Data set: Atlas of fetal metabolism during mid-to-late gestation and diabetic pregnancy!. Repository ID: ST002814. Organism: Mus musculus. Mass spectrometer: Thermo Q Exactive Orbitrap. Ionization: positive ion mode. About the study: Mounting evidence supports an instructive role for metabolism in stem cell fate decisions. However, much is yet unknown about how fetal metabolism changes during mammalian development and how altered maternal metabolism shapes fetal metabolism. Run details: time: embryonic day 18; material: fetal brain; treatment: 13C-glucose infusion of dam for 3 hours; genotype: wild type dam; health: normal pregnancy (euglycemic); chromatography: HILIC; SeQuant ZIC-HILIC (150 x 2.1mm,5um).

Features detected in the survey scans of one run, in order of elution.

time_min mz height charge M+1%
8.10 582.209 1.0e5 - -
8.10 144.065 8.4e4 - -
8.10 177.052 8.1e4 - -
8.10 164.091 7.5e4 - -
8.10 230.139 7.2e4 - -
8.10 176.127 6.1e4 - -
8.10 384.113 4.6e4 - -
8.15 88.040 1.9e5 - -
8.15 279.118 1.8e5 - -
8.15 116.034 1.7e5 - -
8.15 428.177 1.4e5 - -
8.15 177.100 9.3e4 - -
8.15 359.120 8.5e4 - -
8.15 351.109 6.9e4 - -
8.15 342.201 5.1e4 - -
8.15 74.024 2.6e4 - -
8.21 198.084 1.4e5 - -
8.21 175.993 1.2e5 - -
8.21 176.076 8.1e4 - -
8.21 113.071 7.0e4 - -
8.21 102.128 6.8e4 - -
8.21 176.040 6.7e4 - -
8.21 387.189 6.4e4 - -
8.21 134.003 6.0e4 - -
8.21 359.147 5.8e4 - -
8.21 485.127 5.6e4 - -
8.21 250.092 5.6e4 - -
8.21 275.052 5.5e4 - -
8.21 179.113 5.3e4 - -
8.21 238.091 5.1e4 - -
8.21 134.027 5.0e4 - -
8.21 134.050 4.9e4 - -
8.21 134.063 4.2e4 - -
8.21 83.061 2.8e4 - -
8.26 378.068 1.8e5 - -
8.26 195.002 1.6e5 - -
8.26 302.062 1.2e5 - -
8.26 246.079 1.1e5 - -
8.26 329.148 9.6e4 - -
8.26 511.095 7.0e4 - -
8.26 270.099 6.5e4 - -
8.26 214.010 5.3e4 - -
8.26 187.018 4.0e4 - -
8.26 166.107 2.5e4 - -
8.31 245.060 1.2e5 - -
8.31 306.057 1.1e5 - -
8.31 360.149 1.0e5 - -
8.31 193.057 6.2e4 - -
8.31 164.055 4.8e4 - -
8.31 307.061 4.2e4 - -
8.31 309.067 3.6e4 - -
8.31 284.052 3.5e4 - -
8.31 308.064 3.3e4 - -
8.31 345.139 3.1e4 - -
8.31 276.083 2.2e4 - -
8.31 249.063 1.8e4 - -
8.36 282.117 1.8e5 - -
8.36 356.086 1.8e5 - -
8.36 431.071 1.2e5 - -
8.36 359.095 7.2e4 - -
8.36 310.112 6.7e4 - -
8.36 365.104 2.6e4 - -
8.36 106.069 1.6e4 - -
8.42 445.059 1.4e5 - -
8.42 384.055 1.3e5 1 19
8.42 205.081 9.0e4 - -
8.42 159.112 8.5e4 - -
8.42 264.047 5.7e4 - -
8.42 606.143 4.2e4 - -
8.42 288.118 3.6e4 - -
8.42 387.065 3.5e4 - -
8.42 172.071 3.0e4 - -
8.42 106.086 2.6e4 - -
8.42 171.095 2.4e4 - -
8.42 401.246 2.1e4 - -
8.42 319.124 1.9e4 - -
8.42 432.236 1.7e4 - -
8.47 325.042 1.7e5 1 15
8.47 212.032 1.4e5 - -
8.47 519.125 1.2e5 1 22
8.47 212.077 9.8e4 - -
8.47 216.014 9.4e4 - -
8.47 315.105 8.0e4 - -
8.47 260.052 6.8e4 - -
8.47 212.115 5.9e4 - -
8.47 442.184 5.8e4 - -
8.47 195.016 5.8e4 - -
8.47 212.065 5.5e4 - -
8.47 630.069 5.0e4 - -
8.47 342.068 4.6e4 - -
8.47 347.166 3.1e4 - -
8.47 332.155 3.0e4 - -
8.47 536.077 3.0e4 - -
8.47 841.104 2.8e4 - -
8.47 264.054 2.8e4 - -
8.47 101.071 2.5e4 - -
8.47 114.055 1.4e4 - -
8.47 290.268 1.4e4 - -
8.52 213.040 1.7e5 - -
8.52 639.070 1.7e5 - -
8.52 615.152 1.4e5 1 22
8.52 255.064 1.1e5 - -
8.52 290.019 1.1e5 - -
8.52 614.107 6.4e4 - -
8.52 422.034 4.4e4 - -
8.52 470.142 3.1e4 - -
8.52 280.262 2.8e4 - -
8.52 148.033 2.7e4 - -
8.52 249.998 2.5e4 - -
8.52 166.064 1.5e4 - -
8.52 238.179 1.5e4 - -
8.57 564.096 1.6e5 - -
8.57 180.086 1.2e5 - -
8.57 375.043 7.7e4 - -
8.57 212.081 7.0e4 - -
8.57 491.031 6.7e4 1 26
8.57 450.017 4.5e4 - -
8.57 257.041 3.3e4 - -
8.57 138.055 3.0e4 - -
8.57 171.005 2.8e4 - -
8.57 191.127 2.0e4 - -
8.57 248.075 1.3e4 - -
8.62 749.106 1.5e5 1 28
8.62 262.102 1.1e5 - -
8.62 146.027 1.0e5 - -
8.62 175.082 7.5e4 - -
8.62 348.069 6.7e4 - -
8.62 382.133 2.8e4 - -
8.62 191.110 2.5e4 - -
8.62 235.168 1.5e4 - -
8.62 244.190 1.4e4 - -
8.68 241.048 1.9e5 - -
8.68 142.007 1.8e5 - -
8.68 142.072 1.7e5 - -
8.68 635.098 1.3e5 - -
8.68 710.072 1.3e5 1 18
8.68 142.031 1.1e5 - -
8.68 212.175 1.1e5 - -
8.68 235.092 9.4e4 - -
8.68 144.982 8.2e4 - -
8.68 142.042 8.2e4 - -
8.68 890.124 7.0e4 - -
8.68 776.117 6.0e4 2 127
8.68 142.035 4.4e4 - -
8.68 422.223 4.1e4 - -
8.68 246.048 2.9e4 - -
8.68 992.108 1.8e4 - -
8.68 245.041 1.7e4 - -
8.73 212.105 1.1e5 - -
8.73 143.023 1.0e5 - -
8.73 851.091 6.1e4 - -
8.73 382.067 2.9e4 - -
8.73 312.131 2.6e4 - -
8.73 156.055 2.3e4 - -
8.73 262.025 2.3e4 - -
8.73 278.097 2.1e4 - -
8.73 468.242 1.9e4 - -
8.73 171.099 1.9e4 - -
8.73 289.161 1.8e4 - -
8.73 191.138 1.6e4 - -
8.73 141.050 1.5e4 - -
8.73 234.144 1.4e4 - -
8.78 141.980 1.9e5 - -
8.78 142.008 1.7e5 - -
8.78 847.119 1.4e5 - -
8.78 142.021 1.3e5 - -
8.78 494.131 9.0e4 - -
8.78 635.591 8.6e4 - -
8.78 319.160 6.9e4 - -
8.78 142.019 6.6e4 - -
8.78 717.090 5.5e4 - -
8.78 142.017 4.8e4 - -
8.78 917.628 4.5e4 - -
8.78 142.049 4.5e4 - -
8.78 142.037 4.3e4 - -
8.78 787.600 4.2e4 - -
8.78 245.089 2.9e4 - -
8.78 719.076 2.6e4 - -
8.78 142.051 2.5e4 - -
8.78 718.072 2.5e4 - -
8.78 205.022 2.4e4 - -
8.78 431.090 2.2e4 - -
8.78 217.081 2.2e4 - -
8.78 335.102 2.0e4 - -
8.78 301.149 2.0e4 - -
8.78 220.999 1.9e4 - -
8.78 788.583 1.8e4 - -
8.78 284.041 1.5e4 - -
8.78 590.127 1.3e4 - -
8.83 446.045 1.4e5 - -
8.83 142.044 1.4e5 - -
8.83 587.066 7.4e4 - -
8.83 576.072 6.9e4 - -
8.83 646.582 6.8e4 - -
8.83 466.019 6.4e4 - -
8.83 349.053 6.3e4 - -
8.83 343.011 6.2e4 - -
8.83 290.145 5.5e4 - -
8.83 304.160 4.9e4 - -
8.83 146.165 4.6e4 - -
